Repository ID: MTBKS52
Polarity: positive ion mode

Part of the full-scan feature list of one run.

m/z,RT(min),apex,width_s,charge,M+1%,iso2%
113.970,0.18,5.5e1,31,-,-,-
223.996,0.70,2.4e2,3,-,-,-
111.014,0.70,2.1e2,4,-,-,-
112.011,0.70,2.0e2,4,-,-,-
243.026,0.70,1.5e2,3,-,-,-
112.972,0.70,8.7e1,4,-,-,-
640.895,0.70,7.5e1,3,-,-,-
444.843,0.70,5.6e1,2,-,-,-
639.890,0.70,5.6e1,3,-,-,-
244.031,0.70,5.5e1,3,-,-,-
255.950,0.70,5.4e1,4,-,-,-
671.846,0.70,4.7e1,3,-,-,-
110.006,0.71,6.8e2,3,-,-,-
129.043,0.71,2.9e2,4,-,-,-
140.966,0.71,2.7e2,4,-,-,-
182.968,0.71,1.8e2,3,-,-,-
128.025,0.71,1.1e2,5,-,-,-
114.992,0.71,8.2e1,4,-,-,-
130.044,0.71,7.3e1,4,-,-,-
273.978,0.71,5.4e1,3,-,-,-
131.042,0.71,4.9e1,4,-,-,-
672.835,0.71,4.4e1,3,-,-,-
414.899,0.71,4.3e1,4,-,-,-
213.921,0.72,1.3e2,3,-,-,-
170.072,0.72,9.8e1,4,-,-,-
669.840,0.72,4.4e1,3,-,-,-
214.922,0.73,4.8e1,3,-,-,-
778.651,0.77,1.3e2,4,-,-,-
862.610,0.77,1.2e2,4,-,-,-
1284.406,0.77,8.6e1,3,-,-,-
1334.390,0.77,5.1e1,3,-,-,-
442.807,0.78,2.3e2,4,-,-,-
528.768,0.78,1.9e2,3,-,-,-
880.589,0.78,1.4e2,3,-,-,-
610.729,0.78,1.1e2,3,-,-,-
1132.471,0.78,1.1e2,3,-,-,-
948.577,0.78,1.0e2,3,-,-,-
1032.538,0.78,1.0e2,3,-,-,-
946.575,0.78,9.9e1,2,-,-,-
1200.465,0.78,9.3e1,3,-,-,-
1114.501,0.78,8.7e1,3,-,-,-
696.685,0.78,7.1e1,3,-,-,-
1298.400,0.78,6.3e1,3,-,-,-
1038.514,0.78,6.3e1,3,-,-,-
1081.511,0.78,6.2e1,3,-,-,-
955.566,0.78,5.6e1,3,-,-,-
1468.320,0.78,5.1e1,2,-,-,-
999.528,0.78,4.4e1,3,-,-,-
290.851,0.79,2.9e3,4,-,-,-
206.886,0.79,1.7e3,4,-,-,-
542.737,0.79,1.4e3,3,-,-,-
458.778,0.79,1.1e3,3,-,-,-
122.926,0.79,9.6e2,4,-,-,-
292.855,0.79,9.4e2,4,1,6,14
544.736,0.79,8.1e2,4,-,-,-
208.891,0.79,5.2e2,2,-,-,-
526.768,0.79,3.4e2,3,-,-,-
710.664,0.79,2.4e2,3,-,-,-
374.819,0.79,2.1e2,3,-,-,-
124.928,0.79,2.0e2,4,-,-,-
796.626,0.79,1.8e2,4,-,-,-
962.546,0.79,1.6e2,2,1,45,95
1130.480,0.79,1.1e2,3,-,-,-
1052.482,0.79,1.1e2,3,-,-,-
462.776,0.79,1.1e2,2,-,-,-
966.540,0.79,9.4e1,2,-,-,-
1050.501,0.79,8.7e1,4,-,-,-
1040.516,0.79,7.8e1,3,-,-,-
207.897,0.79,7.1e1,2,-,-,-
1049.514,0.79,7.1e1,3,-,-,-
1173.469,0.79,6.6e1,3,-,-,-
952.540,0.79,6.1e1,3,-,-,-
798.623,0.79,6.1e1,2,-,-,-
1210.421,0.79,6.1e1,3,-,-,-
1174.449,0.79,5.8e1,3,-,-,-
1140.431,0.79,5.5e1,2,-,-,-
1282.415,0.79,5.4e1,3,1,98,-
1466.322,0.79,5.1e1,2,-,-,-
1118.501,0.79,5.1e1,2,-,-,-
1458.321,0.79,5.0e1,3,-,-,-
1125.475,0.79,4.8e1,2,-,-,-
380.775,0.79,1.8e2,2,-,-,-
718.626,0.79,1.3e2,2,-,-,-
214.850,0.80,8.0e1,3,-,-,-
212.854,0.81,3.4e2,2,-,-,-
185.038,0.82,6.4e2,2,-,-,-
105.116,0.82,6.6e1,3,-,-,-
147.081,0.83,3.7e2,4,-,-,-
174.899,0.83,2.0e2,3,-,-,-
184.081,0.83,1.1e2,3,-,-,-
104.107,0.84,4.7e2,4,-,-,-
258.119,0.84,7.1e1,4,-,-,-
130.051,0.85,4.0e2,4,-,-,-
258.122,0.85,7.7e1,5,-,-,-
186.024,0.85,7.1e1,3,-,-,-
299.001,0.85,4.8e1,4,-,-,-
148.063,0.85,5.4e2,3,-,-,-
104.075,0.85,1.0e2,2,-,-,-
102.058,0.85,1.0e2,3,-,-,-
149.071,0.85,6.0e1,4,-,-,-
118.091,0.87,5.1e1,2,-,-,-
219.034,0.88,1.6e2,5,-,-,-
455.126,0.90,2.0e2,3,-,-,-
138.058,0.90,2.6e2,3,-,-,-
293.072,0.91,3.7e2,2,-,-,-
116.073,0.92,2.6e2,3,-,-,-
193.074,0.92,1.1e2,4,-,-,-
147.078,0.92,8.1e1,4,-,-,-
111.048,0.92,6.3e1,2,-,-,-
543.140,0.94,9.6e2,3,1,20,14
325.119,0.94,7.7e2,3,-,-,-
343.133,0.94,3.5e2,2,-,-,-
685.250,0.94,1.7e2,2,-,-,-
163.066,0.94,1.6e2,4,-,-,-
361.146,0.94,1.4e2,2,-,-,-
707.215,0.94,8.1e1,4,-,-,-
900.217,0.94,5.8e1,3,-,-,-
335.073,0.95,2.8e2,2,-,-,-
145.055,0.95,2.5e2,3,-,-,-
348.078,0.96,5.4e2,2,-,-,-
127.043,0.96,3.0e2,5,-,-,-
276.127,0.96,1.7e2,5,-,-,-
490.188,0.96,1.5e2,4,-,-,-
712.207,0.96,9.0e1,3,-,-,-
261.043,0.96,8.0e1,4,-,-,-
783.226,0.96,8.0e1,4,-,-,-
558.100,0.96,7.9e1,3,-,-,-
883.270,0.96,6.5e1,4,-,-,-
382.090,0.96,6.4e2,6,-,-,-
383.090,0.96,4.9e2,6,-,-,-
723.206,0.96,2.9e2,4,1,26,-
738.161,0.96,2.0e2,5,1,58,15
576.106,0.96,1.1e2,6,-,-,-
396.046,0.96,1.1e2,7,-,-,-
476.171,0.96,9.4e1,3,-,-,-
541.147,0.96,7.7e1,5,2,50,-
724.204,0.96,7.6e1,4,-,-,-
484.124,0.96,5.6e1,3,-,-,-
1066.341,0.96,5.6e1,3,-,-,-
414.059,0.96,4.5e1,5,-,-,-
263.026,0.97,1.9e2,6,-,-,-
837.145,0.98,5.1e1,5,1,45,-
397.048,0.98,4.9e1,8,-,-,-
859.136,0.99,4.4e1,2,-,-,-
517.010,1.00,6.0e1,6,-,-,-
495.030,1.00,4.5e1,6,-,-,-
275.997,1.01,6.7e1,3,-,-,-
460.209,1.01,6.2e1,4,-,-,-
118.091,1.02,5.8e1,5,-,-,-
277.976,1.12,8.5e1,8,-,-,-
141.966,1.24,6.4e1,9,-,-,-
118.091,1.29,8.2e1,4,-,-,-
348.078,1.30,6.4e2,3,-,-,-
133.035,1.42,6.1e1,5,-,-,-
150.064,1.43,9.2e1,5,1,9,-
242.995,1.47,9.1e1,3,-,-,-
242.999,1.48,1.1e2,5,-,-,-
113.028,1.48,5.9e1,4,-,-,-
125.025,1.48,4.7e1,3,-,-,-
143.038,1.48,4.4e1,4,-,-,-
337.098,1.49,1.0e2,3,-,-,-
129.021,1.50,1.8e2,3,-,-,-
139.007,1.50,1.6e2,3,1,7,-
157.017,1.50,6.1e1,4,-,-,-
322.088,1.50,5.8e1,4,1,17,-
111.012,1.50,4.9e1,2,-,-,-
437.985,1.51,1.7e2,4,-,-,-
322.096,1.51,6.2e1,7,2,28,-
130.053,1.59,5.5e1,4,-,-,-
123.048,1.67,1.7e2,8,1,9,-
165.060,1.69,1.7e2,8,-,-,-
322.090,1.70,5.3e1,10,-,-,-
322.096,1.82,7.9e1,7,-,-,-
332.144,1.84,9.8e1,3,1,16,-
182.085,1.88,4.3e2,2,1,13,-
165.059,1.88,2.8e2,5,1,11,-
147.052,1.88,5.1e1,3,-,-,-
307.086,1.89,3.2e2,4,2,29,-
613.168,1.89,2.1e2,2,-,-,-
136.080,1.89,1.7e2,3,-,-,-
484.124,1.89,9.6e1,3,1,21,-
308.098,1.89,7.5e1,4,-,-,-
123.048,1.89,5.7e1,3,-,-,-
101.027,1.89,1.2e2,3,-,-,-
346.067,1.89,8.3e1,4,-,-,-
289.983,1.90,6.2e1,3,-,-,-
113.969,1.90,4.6e1,14,-,-,-
132.105,1.97,2.5e2,2,-,-,-
269.113,1.99,1.5e2,3,-,-,-
132.104,2.05,3.6e2,5,-,-,-
158.966,2.09,4.9e1,13,-,-,-
158.970,2.22,5.4e1,5,-,-,-
158.967,2.38,5.6e1,13,-,-,-
113.969,2.49,6.3e1,37,1,16,-
166.087,2.55,4.9e2,3,-,-,-
120.082,2.55,3.7e2,2,-,-,-
167.096,2.55,6.4e1,3,-,-,-
141.964,2.58,1.1e2,73,-,-,-
158.968,2.58,5.2e1,19,-,-,-
113.969,2.77,6.0e1,36,-,-,-
